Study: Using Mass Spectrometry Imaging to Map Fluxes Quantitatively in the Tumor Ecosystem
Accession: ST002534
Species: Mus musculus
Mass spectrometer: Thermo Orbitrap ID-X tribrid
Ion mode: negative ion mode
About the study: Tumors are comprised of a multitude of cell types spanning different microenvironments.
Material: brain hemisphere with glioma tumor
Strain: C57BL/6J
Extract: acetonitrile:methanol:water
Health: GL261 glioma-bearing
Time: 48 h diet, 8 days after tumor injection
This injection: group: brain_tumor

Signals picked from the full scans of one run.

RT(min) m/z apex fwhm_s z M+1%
14.63 91.022 2.0e5 12 - -
14.70 156.946 3.9e5 53 - -
14.73 103.040 2.9e5 10 - -
14.73 94.981 1.5e5 10 - -
14.73 89.024 1.2e5 10 1 3
14.86 89.024 1.2e5 18 - -
14.99 91.022 1.8e5 8 - -
15.09 89.024 1.2e5 16 - -
15.26 103.040 3.1e5 20 - -
15.26 91.022 2.0e5 55 1 3
15.32 78.958 3.8e4 8 - -
15.39 103.040 3.0e5 8 - -
15.49 103.040 3.1e5 8 - -
15.49 94.981 1.6e5 39 - -
15.49 89.024 1.2e5 28 1 3
15.52 78.959 2.0e5 26 - -
15.52 196.939 5.6e4 81 - -
15.59 116.928 3.5e4 8 - -
15.62 103.040 3.1e5 12 - -
15.65 103.039 3.3e4 8 - -
15.68 78.959 1.9e5 14 - -
15.72 91.022 2.0e5 20 - -
15.75 78.959 1.9e5 16 - -
15.75 94.981 1.7e5 14 - -
15.75 350.920 7.9e4 117 - -
15.81 103.040 3.0e5 8 - -
15.91 196.939 5.4e4 8 - -
